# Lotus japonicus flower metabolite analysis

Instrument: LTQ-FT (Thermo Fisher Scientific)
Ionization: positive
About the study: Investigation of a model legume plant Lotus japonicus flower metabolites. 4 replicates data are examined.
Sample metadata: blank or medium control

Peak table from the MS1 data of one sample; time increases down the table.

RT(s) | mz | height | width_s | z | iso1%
1978 | 1421.979 | 1.9e3 | 12 | - | -
1978 | 392.288 | 1.1e3 | 14 | - | -
1983 | 267.235 | 2.2e3 | 16 | - | -
1983 | 520.332 | 1.7e3 | 17 | - | -
1985 | 266.236 | 8.5e2 | 15 | - | -
1987 | 295.267 | 2.4e3 | 25 | - | -
1987 | 240.180 | 1.6e3 | 22 | - | -
1990 | 283.175 | 1.9e3 | 9 | - | -
1993 | 240.180 | 2.4e3 | 17 | - | -
1995 | 267.235 | 2.3e3 | 28 | - | -
1995 | 224.185 | 2.0e3 | 13 | - | -
1996 | 292.034 | 1.5e3 | 36 | - | -
1997 | 344.223 | 7.8e2 | 14 | - | -
1998 | 357.061 | 1.9e3 | 12 | - | -
2002 | 283.175 | 2.0e3 | 14 | - | -
2003 | 416.285 | 1.3e3 | 19 | - | -
2003 | 386.015 | 1.1e3 | 11 | - | -
2004 | 327.201 | 2.1e3 | 36 | - | -
2007 | 271.188 | 2.1e3 | 26 | - | -
2011 | 240.180 | 1.8e3 | 11 | - | -
2012 | 417.056 | 2.2e3 | 30 | - | -
2012 | 239.149 | 1.4e3 | 30 | - | -
2015 | 256.175 | 1.7e3 | 23 | - | -
2015 | 271.187 | 1.7e3 | 8 | - | -
2018 | 610.184 | 2.1e3 | 31 | - | -
2020 | 267.235 | 2.1e3 | 34 | - | -
2021 | 239.148 | 2.1e3 | 18 | - | -
2022 | 295.267 | 1.9e3 | 10 | - | -
2024 | 377.068 | 1.4e3 | 18 | - | -
2026 | 250.209 | 1.9e3 | 10 | - | -
2026 | 223.432 | 1.1e3 | 16 | - | -
2029 | 207.159 | 2.0e3 | 25 | - | -
2030 | 224.185 | 2.1e3 | 16 | - | -
2031 | 333.103 | 9.4e2 | 6 | - | -
2032 | 295.267 | 1.8e3 | 6 | - | -
2036 | 250.209 | 1.8e3 | 12 | - | -
2038 | 437.345 | 1.0e3 | 14 | - | -
2039 | 283.175 | 2.1e3 | 20 | - | -
2041 | 295.267 | 2.4e3 | 43 | - | -
2044 | 224.185 | 2.2e3 | 10 | - | -
2044 | 271.188 | 1.7e3 | 11 | - | -
2045 | 344.223 | 7.4e2 | 20 | - | -
2046 | 377.067 | 1.7e3 | 19 | - | -
2047 | 207.159 | 2.1e3 | 7 | - | -
2050 | 256.175 | 2.0e3 | 25 | - | -
2051 | 271.187 | 2.1e3 | 17 | - | -
2056 | 207.159 | 2.1e3 | 11 | - | -
2057 | 250.209 | 2.0e3 | 30 | - | -
2060 | 267.236 | 2.2e3 | 19 | - | -
2063 | 240.180 | 1.2e3 | 14 | - | -
2068 | 328.229 | 7.1e2 | 7 | - | -
2070 | 327.201 | 1.8e3 | 84 | - | -
2070 | 223.433 | 9.7e2 | 11 | - | -
2073 | 224.185 | 2.2e3 | 23 | - | -
2073 | 239.149 | 2.1e3 | 27 | - | -
2073 | 240.180 | 1.8e3 | 11 | - | -
2073 | 416.285 | 7.9e2 | 10 | - | -
2076 | 207.159 | 1.8e3 | 35 | - | -
2076 | 322.295 | 1.1e3 | 29 | - | -
2077 | 392.288 | 1.2e3 | 9 | - | -
2081 | 333.103 | 1.3e3 | 13 | - | -
2082 | 250.209 | 2.0e3 | 8 | - | -
2082 | 377.068 | 1.6e3 | 29 | - | -
2085 | 610.184 | 2.3e3 | 22 | - | -
2085 | 684.203 | 1.2e3 | 7 | - | -
2088 | 416.285 | 1.4e3 | 15 | - | -
2088 | 261.130 | 8.8e2 | 10 | - | -
2089 | 250.209 | 2.2e3 | 7 | - | -
2089 | 292.034 | 1.6e3 | 44 | - | -
2092 | 283.175 | 2.3e3 | 10 | - | -
2092 | 252.216 | 2.1e3 | 14 | - | -
2096 | 357.061 | 1.8e3 | 68 | - | -
2096 | 333.103 | 1.4e3 | 9 | - | -
2097 | 652.394 | 1.2e3 | 9 | - | -
2099 | 240.180 | 1.9e3 | 12 | - | -
2099 | 392.287 | 1.5e3 | 13 | - | -
2099 | 322.295 | 1.0e3 | 16 | - | -
2100 | 250.209 | 2.3e3 | 9 | - | -
2102 | 329.236 | 9.6e2 | 7 | - | -
2103 | 250.209 | 2.2e3 | 4 | - | -
2104 | 239.148 | 2.0e3 | 12 | - | -
2106 | 283.175 | 1.9e3 | 32 | - | -
2107 | 207.159 | 1.1e3 | 11 | - | -
2110 | 250.209 | 1.9e3 | 14 | - | -
2116 | 266.235 | 1.0e3 | 17 | - | -
2118 | 333.103 | 1.1e3 | 16 | - | -
2120 | 391.278 | 8.5e2 | 13 | - | -
2123 | 250.209 | 1.3e3 | 8 | - | -
2126 | 386.015 | 2.1e3 | 10 | - | -
2128 | 292.034 | 1.3e3 | 20 | - | -
2129 | 207.159 | 1.8e3 | 25 | - | -
2131 | 377.068 | 2.0e3 | 34 | - | -
2132 | 240.180 | 2.0e3 | 29 | - | -
2132 | 283.174 | 1.6e3 | 10 | - | -
2133 | 328.229 | 1.6e3 | 13 | - | -
2134 | 250.209 | 2.2e3 | 29 | - | -
2136 | 271.187 | 2.0e3 | 35 | - | -
2139 | 417.056 | 1.9e3 | 49 | - | -
2140 | 207.159 | 2.0e3 | 11 | - | -
2144 | 295.267 | 2.2e3 | 8 | - | -
2145 | 250.209 | 2.0e3 | 50 | - | -
2145 | 283.176 | 1.3e3 | 7 | - | -
2147 | 271.188 | 1.7e3 | 21 | - | -
2147 | 224.185 | 1.4e3 | 14 | - | -
2147 | 239.148 | 1.2e3 | 13 | - | -
2147 | 684.202 | 1.2e3 | 11 | - | -
2148 | 267.235 | 1.9e3 | 12 | - | -
2150 | 207.159 | 1.4e3 | 8 | - | -
2151 | 305.157 | 9.2e2 | 11 | - | -
2155 | 239.148 | 1.1e3 | 9 | - | -
2158 | 271.187 | 1.9e3 | 18 | - | -
2160 | 223.432 | 1.6e3 | 8 | - | -
2161 | 392.287 | 1.6e3 | 29 | - | -
2164 | 239.148 | 1.9e3 | 8 | - | -
2166 | 283.175 | 1.4e3 | 24 | - | -
2166 | 416.285 | 1.0e3 | 10 | - | -
2169 | 207.159 | 1.8e3 | 14 | - | -
2170 | 240.180 | 1.5e3 | 34 | - | -
2173 | 327.201 | 1.7e3 | 37 | - | -
2174 | 333.103 | 1.6e3 | 7 | - | -
2175 | 328.228 | 7.3e2 | 7 | - | -
2177 | 1421.980 | 1.4e3 | 18 | - | -
2177 | 292.034 | 2.2e3 | 48 | - | -
2181 | 646.797 | 1.9e3 | 8 | - | -
2184 | 224.185 | 2.1e3 | 13 | - | -
2188 | 267.235 | 1.9e3 | 68 | - | -
2188 | 386.015 | 1.7e3 | 22 | - | -
2189 | 283.175 | 2.0e3 | 32 | - | -
2189 | 266.224 | 8.9e2 | 4 | - | -
2191 | 239.148 | 1.8e3 | 22 | - | -
2191 | 392.287 | 1.6e3 | 28 | - | -
2194 | 357.061 | 2.0e3 | 109 | - | -
2196 | 292.034 | 2.0e3 | 15 | - | -
2200 | 223.432 | 1.4e3 | 12 | - | -
2200 | 416.285 | 1.1e3 | 9 | - | -
2201 | 432.280 | 2.1e3 | 29 | - | -
2202 | 327.201 | 1.5e3 | 16 | - | -
2204 | 1321.986 | 2.3e3 | 32 | - | -
2204 | 250.209 | 1.2e3 | 4 | - | -
2208 | 207.159 | 2.0e3 | 41 | - | -
2209 | 249.208 | 8.6e2 | 11 | - | -
2212 | 224.185 | 2.4e3 | 14 | - | -
2214 | 271.188 | 1.4e3 | 7 | - | -
2215 | 377.068 | 1.5e3 | 45 | - | -
2216 | 300.201 | 2.3e3 | 10 | - | -
2216 | 333.103 | 1.6e3 | 10 | - | -
2217 | 256.175 | 1.9e3 | 28 | - | -
2217 | 240.180 | 1.9e3 | 20 | - | -
2222 | 417.056 | 2.0e3 | 53 | - | -
2223 | 465.103 | 2.2e3 | 28 | - | -
2223 | 250.209 | 1.8e3 | 14 | - | -
2223 | 224.185 | 1.7e3 | 11 | - | -
2223 | 437.345 | 1.4e3 | 11 | - | -
2224 | 271.187 | 1.9e3 | 14 | - | -
2225 | 579.171 | 2.3e3 | 12 | - | -
2226 | 1421.979 | 1.8e3 | 10 | - | -
2229 | 294.266 | 9.2e2 | 10 | - | -
2230 | 1022.002 | 2.0e3 | 34 | - | -
2231 | 239.148 | 1.6e3 | 22 | - | -
2232 | 224.185 | 1.9e3 | 9 | - | -
2234 | 252.216 | 2.4e3 | 12 | - | -
2236 | 207.159 | 1.8e3 | 16 | - | -
2239 | 327.201 | 1.8e3 | 16 | - | -
2241 | 267.235 | 1.9e3 | 13 | - | -
2241 | 684.203 | 8.6e2 | 14 | - | -
2242 | 240.180 | 1.7e3 | 11 | - | -
2243 | 256.175 | 1.8e3 | 18 | - | -
2247 | 250.209 | 1.9e3 | 23 | - | -
2247 | 283.175 | 1.8e3 | 18 | - | -
2249 | 224.185 | 2.3e3 | 17 | - | -
2251 | 271.188 | 2.2e3 | 18 | - | -
2251 | 207.158 | 2.1e3 | 22 | - | -
2251 | 292.034 | 1.9e3 | 20 | - | -
2252 | 267.235 | 2.2e3 | 10 | - | -
2252 | 377.068 | 1.6e3 | 27 | - | -
2253 | 250.209 | 2.1e3 | 11 | - | -
2255 | 1022.003 | 1.9e3 | 15 | - | -
2255 | 240.180 | 1.7e3 | 27 | - | -
2258 | 256.175 | 1.5e3 | 8 | - | -
2261 | 271.187 | 2.3e3 | 13 | - | -
2261 | 267.235 | 1.4e3 | 15 | - | -
2262 | 224.185 | 2.3e3 | 16 | - | -
2266 | 437.345 | 9.3e2 | 16 | - | -
2271 | 684.203 | 1.4e3 | 21 | - | -
2273 | 267.235 | 1.9e3 | 28 | - | -
2275 | 828.515 | 1.4e3 | 11 | - | -
2279 | 207.159 | 1.9e3 | 20 | - | -
2284 | 283.175 | 1.8e3 | 20 | - | -
2284 | 684.204 | 1.2e3 | 6 | - | -
2284 | 294.272 | 7.9e2 | 12 | - | -
2288 | 1421.976 | 1.3e3 | 10 | - | -
2289 | 327.201 | 1.8e3 | 18 | - | -
2291 | 240.180 | 1.6e3 | 13 | - | -
2294 | 256.175 | 1.8e3 | 19 | - | -
2294 | 239.148 | 1.8e3 | 18 | - | -
2294 | 207.159 | 1.7e3 | 7 | - | -
2299 | 207.159 | 2.1e3 | 25 | - | -
2299 | 223.429 | 1.0e3 | 7 | - | -
2301 | 239.148 | 1.8e3 | 7 | - | -
2306 | 239.148 | 2.1e3 | 11 | - | -
2308 | 1421.979 | 1.2e3 | 12 | - | -
2310 | 322.295 | 1.2e3 | 8 | - | -
2310 | 223.432 | 9.4e2 | 18 | - | -
2311 | 249.208 | 1.3e3 | 12 | - | -
2313 | 372.259 | 2.3e3 | 38 | - | -
2314 | 224.185 | 2.2e3 | 18 | - | -
2318 | 267.236 | 2.1e3 | 29 | - | -
2318 | 239.148 | 1.1e3 | 7 | - | -
2320 | 256.175 | 1.8e3 | 27 | - | -
2323 | 239.148 | 1.7e3 | 8 | - | -
2327 | 1022.002 | 1.8e3 | 23 | - | -
2330 | 250.209 | 1.9e3 | 33 | - | -
2334 | 267.235 | 2.0e3 | 25 | - | -
2338 | 327.201 | 1.9e3 | 37 | - | -
2338 | 240.180 | 1.5e3 | 14 | - | -
2340 | 223.430 | 1.5e3 | 8 | - | -
2343 | 239.148 | 1.6e3 | 21 | - | -
2343 | 432.280 | 1.4e3 | 32 | - | -
2344 | 283.175 | 1.5e3 | 8 | - | -
2347 | 1421.983 | 7.6e2 | 8 | - | -
2351 | 207.159 | 2.3e3 | 15 | - | -
2357 | 372.259 | 1.7e3 | 20 | - | -
2359 | 322.295 | 1.9e3 | 17 | - | -
2360 | 432.280 | 1.7e3 | 24 | - | -
2362 | 207.159 | 1.9e3 | 17 | - | -
2363 | 239.148 | 2.0e3 | 10 | - | -
2363 | 1022.002 | 1.5e3 | 22 | - | -
2363 | 1421.975 | 9.6e2 | 16 | - | -
2364 | 240.180 | 1.8e3 | 20 | - | -
2367 | 223.431 | 1.3e3 | 15 | - | -
2367 | 684.202 | 1.7e3 | 12 | - | -
2370 | 207.158 | 1.7e3 | 11 | - | -
2372 | 256.175 | 2.0e3 | 38 | - | -
2372 | 239.148 | 1.3e3 | 6 | - | -
2374 | 391.278 | 4.6e2 | 13 | - | -
2376 | 250.209 | 2.1e3 | 22 | - | -
2377 | 224.185 | 2.2e3 | 23 | - | -
2384 | 283.175 | 2.3e3 | 24 | - | -
2384 | 207.159 | 1.8e3 | 21 | - | -
2384 | 223.428 | 1.0e3 | 12 | - | -
2388 | 224.185 | 2.4e3 | 12 | - | -
2388 | 1022.002 | 2.1e3 | 15 | - | -
2390 | 239.148 | 1.8e3 | 27 | - | -
2394 | 207.159 | 2.1e3 | 12 | - | -
2395 | 256.175 | 2.0e3 | 45 | - | -
2395 | 224.185 | 1.8e3 | 5 | - | -
2395 | 327.201 | 1.2e3 | 12 | - | -
2397 | 322.295 | 1.1e3 | 11 | - | -
2400 | 344.223 | 9.1e2 | 6 | - | -
2402 | 224.185 | 2.3e3 | 15 | - | -
2403 | 240.180 | 2.2e3 | 25 | - | -
2406 | 283.175 | 1.7e3 | 8 | - | -
2408 | 327.201 | 1.6e3 | 39 | - | -
2415 | 267.236 | 2.1e3 | 17 | - | -
2416 | 328.229 | 7.6e2 | 11 | - | -
2416 | 391.278 | 7.1e2 | 7 | - | -
2419 | 224.185 | 2.4e3 | 22 | - | -
2419 | 283.175 | 1.9e3 | 12 | - | -
2420 | 239.148 | 1.6e3 | 23 | - | -
2425 | 256.176 | 1.3e3 | 8 | - | -
2427 | 207.159 | 2.2e3 | 22 | - | -
2428 | 261.130 | 1.1e3 | 23 | - | -
2429 | 1421.979 | 1.1e3 | 18 | - | -
2436 | 252.216 | 2.1e3 | 4 | - | -
2436 | 240.180 | 1.8e3 | 6 | - | -
2438 | 392.287 | 1.0e3 | 14 | - | -
2442 | 1022.002 | 1.9e3 | 43 | - | -
2443 | 256.175 | 1.6e3 | 8 | - | -
2444 | 207.159 | 1.4e3 | 10 | - | -
2445 | 224.185 | 2.1e3 | 24 | - | -
2446 | 327.201 | 1.7e3 | 18 | - | -
2451 | 283.175 | 2.1e3 | 11 | - | -
2456 | 684.201 | 1.1e3 | 12 | - | -
2456 | 391.277 | 7.3e2 | 6 | - | -
2457 | 207.159 | 2.1e3 | 8 | - | -
2458 | 240.180 | 1.4e3 | 32 | - | -
2461 | 250.209 | 2.1e3 | 9 | - | -
2462 | 267.235 | 2.1e3 | 15 | - | -
2462 | 432.280 | 1.9e3 | 19 | - | -
2464 | 1421.982 | 1.1e3 | 13 | - | -
2467 | 223.431 | 1.6e3 | 17 | - | -
2467 | 294.250 | 7.1e2 | 13 | - | -
2471 | 207.158 | 1.8e3 | 9 | - | -
2471 | 239.148 | 1.7e3 | 40 | - | -
2476 | 207.158 | 1.8e3 | 10 | - | -
2477 | 328.228 | 6.3e2 | 8 | - | -
2480 | 224.185 | 2.4e3 | 16 | - | -
2480 | 432.280 | 2.0e3 | 11 | - | -
2480 | 256.175 | 1.6e3 | 11 | - | -
2482 | 271.187 | 1.9e3 | 13 | - | -
2483 | 240.180 | 1.7e3 | 27 | - | -
2484 | 391.278 | 6.7e2 | 7 | - | -
2489 | 239.148 | 1.1e3 | 11 | - | -
2491 | 229.141 | 1.4e3 | 10 | - | -
2491 | 280.247 | 1.1e3 | 14 | - | -
2491 | 249.210 | 5.3e2 | 12 | - | -
2493 | 223.428 | 1.3e3 | 9 | - | -
2497 | 300.201 | 2.4e3 | 19 | - | -
2498 | 267.236 | 1.9e3 | 16 | - | -
2498 | 223.430 | 1.6e3 | 17 | - | -
2498 | 261.130 | 1.1e3 | 17 | - | -
2499 | 253.220 | 1.3e3 | 10 | - | -
2500 | 391.278 | 7.6e2 | 9 | - | -
2507 | 372.259 | 2.0e3 | 35 | - | -
2507 | 305.157 | 1.4e3 | 22 | - | -
2508 | 266.235 | 1.0e3 | 12 | - | -
2509 | 261.130 | 1.7e3 | 32 | - | -
2509 | 239.148 | 1.5e3 | 15 | - | -
2512 | 253.220 | 2.2e3 | 19 | - | -
2513 | 223.432 | 1.8e3 | 10 | - | -
2515 | 252.214 | 2.4e3 | 37 | - | -
2515 | 229.141 | 1.8e3 | 14 | - | -
2516 | 295.267 | 2.4e3 | 12 | - | -
2526 | 1421.981 | 1.3e3 | 15 | - | -
2529 | 239.148 | 1.7e3 | 13 | - | -
2535 | 1321.984 | 2.1e3 | 32 | - | -
2536 | 372.258 | 2.2e3 | 14 | - | -
2536 | 1022.003 | 1.8e3 | 9 | - | -
2537 | 372.259 | 1.5e3 | 18 | - | -
2541 | 327.201 | 2.1e3 | 11 | - | -
2542 | 267.235 | 2.2e3 | 6 | - | -
2545 | 240.180 | 2.1e3 | 5 | - | -
2549 | 223.433 | 1.2e3 | 9 | - | -
2553 | 250.209 | 2.1e3 | 22 | - | -
2554 | 223.431 | 1.5e3 | 7 | - | -
2555 | 256.175 | 1.6e3 | 20 | - | -
2560 | 436.342 | 2.4e3 | 23 | - | -
2565 | 432.280 | 1.5e3 | 9 | - | -
2566 | 294.268 | 1.0e3 | 8 | - | -
2567 | 392.287 | 1.9e3 | 8 | - | -
2571 | 283.175 | 2.1e3 | 37 | - | -
2571 | 239.148 | 1.6e3 | 51 | - | -
2575 | 1022.002 | 1.4e3 | 8 | - | -
2579 | 239.149 | 1.1e3 | 9 | - | -
2584 | 327.201 | 2.3e3 | 10 | - | -
2585 | 267.235 | 1.9e3 | 5 | - | -
2590 | 223.431 | 1.6e3 | 15 | - | -
2591 | 372.259 | 1.8e3 | 62 | - | -
2596 | 207.159 | 2.1e3 | 14 | - | -
2596 | 432.280 | 1.8e3 | 14 | - | -
2603 | 249.210 | 6.9e2 | 8 | - | -
2604 | 253.220 | 1.1e3 | 11 | - | -
2605 | 283.175 | 1.4e3 | 21 | - | -
2609 | 283.175 | 1.8e3 | 32 | - | -
2611 | 223.431 | 1.9e3 | 14 | - | -
2613 | 432.280 | 1.3e3 | 15 | - | -
2616 | 239.149 | 2.3e3 | 19 | - | -
2616 | 267.235 | 2.3e3 | 16 | - | -
2619 | 249.208 | 7.2e2 | 6 | - | -
2620 | 250.209 | 2.1e3 | 6 | - | -
2622 | 240.180 | 2.2e3 | 13 | - | -
2624 | 223.431 | 1.7e3 | 8 | - | -
2627 | 684.202 | 1.7e3 | 7 | - | -
2631 | 253.220 | 1.0e3 | 11 | - | -
2633 | 1022.000 | 1.3e3 | 13 | - | -
2636 | 256.175 | 1.9e3 | 33 | - | -
2649 | 256.175 | 2.0e3 | 37 | - | -
2650 | 1022.002 | 1.3e3 | 24 | - | -
2657 | 240.180 | 1.8e3 | 35 | - | -
2658 | 250.209 | 2.2e3 | 13 | - | -
2661 | 228.157 | 1.7e3 | 15 | - | -
2661 | 223.430 | 1.5e3 | 8 | - | -
2664 | 283.174 | 1.8e3 | 15 | - | -
2667 | 617.431 | 1.8e3 | 12 | - | -
2669 | 1421.980 | 1.2e3 | 22 | - | -
2670 | 239.148 | 1.3e3 | 4 | - | -
2676 | 372.259 | 2.3e3 | 7 | - | -
2680 | 436.342 | 2.0e3 | 54 | - | -
2681 | 250.209 | 2.2e3 | 17 | - | -
2686 | 223.428 | 1.3e3 | 12 | - | -
2686 | 344.222 | 8.4e2 | 12 | - | -
2689 | 1022.002 | 1.6e3 | 19 | - | -
2689 | 1421.984 | 1.0e3 | 8 | - | -
2690 | 432.280 | 1.4e3 | 22 | - | -
2694 | 256.175 | 1.9e3 | 15 | - | -
2694 | 283.174 | 1.7e3 | 31 | - | -
2695 | 250.209 | 1.9e3 | 6 | - | -
2697 | 256.175 | 1.1e3 | 5 | - | -
2698 | 327.201 | 1.4e3 | 12 | - | -
2701 | 239.148 | 1.6e3 | 34 | - | -
2702 | 1022.001 | 2.3e3 | 11 | - | -
2708 | 283.175 | 2.1e3 | 11 | - | -
2710 | 267.235 | 2.1e3 | 13 | - | -
2717 | 432.280 | 1.7e3 | 8 | - | -
2722 | 240.180 | 1.8e3 | 81 | - | -
2726 | 267.235 | 2.2e3 | 11 | - | -
2728 | 256.175 | 1.5e3 | 17 | - | -
2729 | 239.148 | 2.0e3 | 20 | - | -
2732 | 256.175 | 1.8e3 | 17 | - | -
2739 | 250.209 | 1.6e3 | 5 | - | -
2740 | 432.280 | 1.5e3 | 23 | - | -
2741 | 267.235 | 1.7e3 | 13 | - | -
2742 | 283.175 | 1.7e3 | 15 | - | -
2743 | 223.432 | 1.3e3 | 7 | - | -
2750 | 250.210 | 1.8e3 | 9 | - | -
2760 | 224.183 | 1.0e3 | 25 | - | -
2765 | 372.259 | 1.8e3 | 22 | - | -
2768 | 294.268 | 1.3e3 | 5 | - | -
2769 | 283.174 | 1.9e3 | 33 | - | -
2770 | 1321.984 | 1.8e3 | 43 | - | -
